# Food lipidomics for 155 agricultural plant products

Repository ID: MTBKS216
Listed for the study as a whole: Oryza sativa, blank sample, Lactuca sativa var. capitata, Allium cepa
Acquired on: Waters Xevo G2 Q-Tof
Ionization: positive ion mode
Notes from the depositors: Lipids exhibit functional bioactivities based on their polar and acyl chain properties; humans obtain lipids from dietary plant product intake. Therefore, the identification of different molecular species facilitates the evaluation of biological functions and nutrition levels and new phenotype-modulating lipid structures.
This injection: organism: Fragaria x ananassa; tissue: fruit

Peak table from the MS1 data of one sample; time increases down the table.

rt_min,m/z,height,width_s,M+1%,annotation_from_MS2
4.85,617.512,1.2e4,7,58,
4.85,676.583,7.2e3,6,33,
4.85,640.497,4.3e3,6,12,
4.85,662.571,3.6e3,6,41,
4.85,675.570,3.6e3,6,-,
4.85,599.501,3.1e3,8,-,
4.85,649.560,2.2e3,7,-,
4.87,648.554,3.0e3,7,-,
4.87,655.467,1.8e3,6,43,
4.87,714.512,1.2e3,10,-,
4.88,473.400,2.8e3,5,-,
4.88,813.623,2.1e3,11,-,
4.88,474.401,1.4e3,5,-,
4.90,1194.822,1.5e3,4,56,
4.90,756.571,1.2e3,8,-,
4.92,610.185,1.1e3,5,-,
4.93,674.536,5.5e3,4,52,
4.93,676.572,2.2e3,1,-,
4.94,814.606,1.4e3,6,31,
4.94,391.283,1.2e3,40,-,
4.95,790.624,1.6e3,9,-,
4.95,149.932,1.1e3,31,-,
4.96,788.615,1.1e4,10,-,PC 36:1; C44H86NO8P [M+H]+
4.98,789.619,5.4e3,9,-,
4.99,559.472,2.2e3,6,-,
4.99,149.023,1.1e3,5,-,
5.00,798.643,1.2e3,4,-,
5.02,830.674,3.5e3,3,57,
5.02,852.659,1.2e3,4,36,
5.02,830.668,3.7e3,5,53,
5.03,780.553,1.9e3,12,59,
5.05,750.517,1.1e3,5,61,
5.07,663.453,3.7e4,5,43,Tris(2;4-di-tert-butylphenyl)phosphate; C42H63O4P [M+H]+
5.07,680.480,8.5e3,5,44,
5.07,772.584,6.3e3,5,53,
5.07,721.504,5.9e3,6,-,
5.07,722.518,5.4e3,5,46,
5.07,653.579,2.1e3,5,-,
5.07,631.480,1.3e3,7,-,
5.07,680.583,1.2e3,6,-,
5.07,594.514,1.1e3,6,-,
5.08,610.539,7.0e4,6,44,
5.08,313.273,7.9e3,6,25,
5.08,615.495,7.1e3,6,43,
5.08,575.502,6.2e3,6,36,
5.08,652.585,5.7e3,6,45,
5.08,337.273,4.4e3,6,-,
5.08,624.557,2.7e3,6,47,
5.08,651.565,1.9e3,8,-,
5.08,708.512,1.7e3,6,-,
5.15,636.554,3.5e4,5,39,DG 36:3; C39H70O5 [M+NH4]+
5.15,565.567,1.1e4,5,42,
5.15,641.513,4.6e3,5,39,
5.15,678.596,3.9e3,4,47,
5.15,339.289,2.2e3,4,-,
5.15,657.487,1.1e3,4,-,
5.16,601.520,2.4e3,4,-,
5.16,619.529,2.3e3,4,38,
5.16,624.625,1.3e3,6,32,
5.18,814.631,4.2e3,12,49,
5.18,664.586,2.1e3,5,41,
5.21,654.602,2.0e3,4,45,
5.21,789.616,1.3e3,4,-,
5.22,885.553,4.3e3,5,63,
5.22,391.287,1.1e3,12,-,
5.23,815.629,1.5e3,10,41,
5.23,783.565,1.4e3,9,-,
5.23,756.550,1.2e3,14,-,
5.27,676.550,5.3e3,4,-,
5.27,677.562,3.2e3,4,-,
5.27,844.686,3.9e4,5,51,C48H93NO10 [M+H]+
5.27,682.632,4.8e3,4,41,
5.27,798.600,3.7e3,5,54,
5.27,391.281,1.1e3,7,-,
5.28,866.672,3.6e3,7,68,
5.28,683.630,2.2e3,3,-,
5.28,903.757,1.1e3,4,-,
5.31,714.565,1.6e3,4,-,
5.31,787.591,1.1e3,3,-,
5.34,788.650,1.5e3,5,-,
5.35,866.683,1.5e3,5,-,
5.37,852.673,2.4e4,5,65,
5.37,857.631,2.5e3,5,54,
5.39,829.696,3.0e3,5,30,
5.39,501.431,2.2e3,5,-,
5.39,814.637,1.3e3,7,-,
5.40,612.556,7.7e3,5,45,
5.41,654.602,1.5e3,4,-,
5.42,828.693,5.7e3,5,-,
5.42,702.571,2.4e3,3,59,
5.43,759.573,1.4e3,7,-,
5.43,783.565,1.3e3,2,-,
5.43,668.620,2.7e3,3,43,
5.44,826.678,8.1e3,4,55,
5.44,786.611,1.5e3,3,-,
5.44,756.554,1.4e3,2,-,
5.44,760.587,1.3e3,9,-,
5.44,780.556,1.3e3,3,-,
5.44,391.283,1.2e3,8,-,
5.44,638.605,2.9e3,2,-,
5.45,848.651,2.3e3,2,-,
5.46,808.675,1.8e3,2,-,
5.47,668.611,2.0e3,2,-,
5.47,848.664,1.8e3,4,-,
5.48,1068.773,1.9e3,3,73,
5.49,841.648,1.4e3,2,-,
5.50,756.566,1.3e3,2,-,
5.50,808.660,1.1e3,3,-,
5.50,812.616,1.6e3,4,54,
5.51,858.705,6.0e3,5,76,
5.51,880.690,1.5e3,5,61,
5.51,780.558,1.3e3,9,-,
5.52,680.618,1.9e3,3,-,
5.52,812.624,1.5e3,5,-,
5.54,800.618,1.1e4,6,52,PE 40:2; C45H86NO8P [M+H]+
5.55,666.608,1.1e3,5,-,
5.55,638.572,1.3e4,4,43,C39H76NO5+
5.55,680.607,2.0e3,3,-,
5.56,652.586,1.4e3,3,-,
5.57,643.523,1.4e3,5,35,
5.57,681.624,1.1e3,4,-,
5.58,922.717,1.1e3,5,-,
5.59,802.640,1.1e3,4,-,
5.62,664.608,1.8e3,4,56,
5.63,860.642,2.3e3,7,-,
5.63,842.659,1.5e3,7,-,
5.64,593.596,2.7e3,7,-,
5.64,842.711,1.4e3,5,-,
5.65,397.374,1.6e3,6,-,
5.65,896.719,1.3e3,6,-,
5.66,854.684,8.8e4,6,61,C53H92NO7+
5.66,395.365,2.3e3,6,27,
5.67,652.620,4.3e3,6,48,
5.67,859.641,3.7e3,7,-,
5.67,842.696,2.1e3,6,-,
5.67,840.690,2.0e3,5,-,
5.69,682.631,1.4e4,4,48,C42H83NO5 [M+H]+
5.69,978.755,1.2e3,6,-,
5.69,678.565,1.2e3,5,-,
5.69,784.578,1.1e3,5,-,
5.70,1045.767,1.7e3,6,-,
5.72,978.745,1.2e3,5,-,
5.72,756.549,1.2e3,10,-,
5.75,872.716,6.3e3,5,70,
5.75,826.629,5.5e3,6,-,
5.75,1070.787,2.5e3,4,73,
5.75,704.588,2.0e3,5,45,
5.75,782.563,1.7e3,13,-,
5.75,780.551,1.4e3,5,-,
5.75,828.642,1.2e3,4,-,
5.75,758.569,1.8e3,10,-,
5.76,827.632,2.9e3,5,-,
5.76,664.584,2.5e3,4,61,
5.76,704.581,2.5e3,1,37,
5.77,894.700,2.0e3,4,67,
5.77,782.572,1.5e3,3,-,
5.77,391.280,1.4e3,17,-,
5.78,842.642,1.1e3,2,-,
5.78,843.679,1.8e3,4,-,
5.78,784.583,1.5e3,3,-,
5.80,814.630,4.3e3,7,57,
5.80,842.679,2.5e3,6,-,
5.82,924.726,1.3e3,1,-,
5.83,391.283,1.3e3,32,-,
5.84,882.712,2.0e3,4,-,
5.84,1052.777,1.8e3,4,76,
5.84,758.583,1.3e3,4,-,
5.85,924.736,2.5e3,5,60,
5.85,730.596,2.7e3,4,63,
5.85,844.699,1.1e3,2,-,
5.86,925.728,1.2e3,4,-,
5.87,830.684,1.5e4,6,61,C51H92NO7+
5.87,395.366,1.6e3,6,42,
5.87,684.643,1.5e3,4,-,
5.88,835.645,1.8e3,6,64,
5.89,517.295,2.7e3,4,36,
5.92,908.726,3.0e3,6,64,
5.93,666.636,1.2e4,4,54,
5.93,908.737,3.6e3,7,53,
5.93,854.709,2.1e3,5,45,
5.93,758.569,1.6e3,5,-,
5.95,696.648,2.7e3,5,-,
5.96,856.699,1.0e5,6,59,*OCC1OC(OC2CCC3(C)C(=CCC4C3CCC3(C)C(C(C)CCC(CC)C(C)C)CCC43)C2)C(O)C(O)C1O with * = one 18:2 acyl chain; C53H90O7 [M+NH4]+
5.96,397.381,4.4e3,6,34,
5.96,425.290,2.0e3,5,24,
5.96,898.742,1.7e3,8,-,
5.96,697.662,1.5e3,3,-,
5.96,857.569,1.2e3,3,-,
5.97,1046.782,8.0e3,5,66,
5.97,861.656,3.6e3,8,56,
5.97,718.596,1.8e3,5,50,
5.99,782.561,1.1e3,22,51,
6.02,1072.802,2.2e3,5,82,
6.02,819.675,1.7e3,4,13,
6.03,828.645,2.0e4,6,55,PE 42:2; C47H90NO8P [M+H]+
6.03,818.682,1.9e3,5,47,
6.03,758.579,1.3e3,6,-,
6.06,666.601,2.6e3,4,48,
6.07,927.748,1.2e3,11,-,
6.09,926.745,2.9e3,13,-,
